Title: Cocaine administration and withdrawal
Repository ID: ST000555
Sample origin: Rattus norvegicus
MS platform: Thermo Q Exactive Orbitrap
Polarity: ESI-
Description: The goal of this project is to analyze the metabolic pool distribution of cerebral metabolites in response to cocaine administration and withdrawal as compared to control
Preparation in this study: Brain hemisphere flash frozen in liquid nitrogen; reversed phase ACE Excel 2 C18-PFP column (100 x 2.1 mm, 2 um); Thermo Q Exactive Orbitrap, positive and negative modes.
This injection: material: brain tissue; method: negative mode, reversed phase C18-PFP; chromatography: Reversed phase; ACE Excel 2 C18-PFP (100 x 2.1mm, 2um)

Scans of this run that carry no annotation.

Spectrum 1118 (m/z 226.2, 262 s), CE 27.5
<pre>
(167.1,3)
(181.1,2)
(182.1,7)
(184.0,100)
(185.1,7)
</pre>

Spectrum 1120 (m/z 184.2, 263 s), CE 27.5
<pre>
(69.0,20)
(89.0,100)
(91.9,9)
(97.1,17)
(101.0,11)
(109.0,27)
(110.4,14)
(122.9,18)
(125.0,20)
(139.0,83)
(140.0,11)
(141.0,53)
(153.1,10)
(155.3,8)
(157.2,9)
(165.1,49)
(166.1,20)
(167.1,53)
</pre>

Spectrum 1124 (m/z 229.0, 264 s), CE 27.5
<pre>
(111.0,100)
(155.0,9)
(167.1,4)
(184.8,15)
(189.0,13)
(211.1,3)
</pre>

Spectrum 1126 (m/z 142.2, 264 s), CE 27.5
<pre>
(70.9,1)
(97.2,2)
(98.1,1)
(99.1,1)
(99.9,1)
(101.0,1)
(111.0,1)
(113.0,2)
(114.0,2)
(124.0,2)
(125.1,1)
(127.0,1)
(133.1,1)
(142.2,100)
</pre>

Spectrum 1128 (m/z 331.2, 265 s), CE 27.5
<pre>
(162.0,28)
(177.1,2)
(189.1,6)
(215.2,2)
(243.3,30)
(244.3,7)
(251.1,2)
(253.2,3)
(269.1,62)
(270.2,13)
(287.2,100)
(288.2,13)
(295.2,4)
(313.2,31)
(314.4,9)
</pre>

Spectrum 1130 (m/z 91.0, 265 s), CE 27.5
<pre>
(59.0,4)
(71.0,5)
(88.9,2)
(91.0,100)
</pre>

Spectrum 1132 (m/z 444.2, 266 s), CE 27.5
<pre>
(128.0,52)
(146.0,71)
(271.2,35)
(272.2,7)
(297.2,4)
(314.3,8)
(315.3,65)
(316.3,5)
(338.3,7)
(352.1,4)
(354.3,5)
(382.2,4)
(399.4,5)
(400.2,40)
(401.4,15)
(425.3,10)
(426.3,100)
(427.2,26)
</pre>

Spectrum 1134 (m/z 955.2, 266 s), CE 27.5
<pre>
(845.2,3)
(917.0,5)
(922.9,2)
(925.7,2)
(926.6,3)
(928.4,13)
(929.3,20)
(931.8,16)
(932.8,2)
(934.0,13)
(935.4,2)
(937.6,100)
(938.3,14)
(940.4,20)
</pre>

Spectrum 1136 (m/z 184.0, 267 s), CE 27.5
<pre>
(68.9,6)
(89.0,60)
(92.0,7)
(97.1,9)
(97.7,4)
(100.9,8)
(109.0,18)
(111.8,10)
(113.0,7)
(121.1,6)
(130.0,4)
(139.0,100)
(140.1,4)
(152.2,4)
(155.0,7)
(165.1,45)
(167.0,5)
(184.3,7)
</pre>

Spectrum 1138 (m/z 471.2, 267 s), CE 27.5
<pre>
(154.0,52)
(198.9,15)
(205.3,27)
(219.1,17)
(223.3,21)
(268.9,22)
(338.1,24)
(341.4,14)
(374.1,18)
(426.2,50)
(427.2,17)
(428.4,28)
(438.0,18)
(438.9,48)
(439.7,23)
(452.1,40)
(453.3,100)
(454.2,50)
</pre>

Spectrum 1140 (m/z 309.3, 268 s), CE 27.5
<pre>
(247.2,100)
(248.2,18)
(265.2,3)
(291.1,57)
(292.3,11)
</pre>

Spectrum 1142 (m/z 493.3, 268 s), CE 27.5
<pre>
(353.5,3)
(355.3,2)
(363.4,4)
(373.3,21)
(374.4,7)
(398.2,4)
(400.0,2)
(426.3,2)
(430.2,2)
(431.1,3)
(448.5,8)
(449.3,5)
(460.1,3)
(461.2,6)
(474.7,17)
(475.3,100)
(476.3,48)
(493.0,8)
</pre>
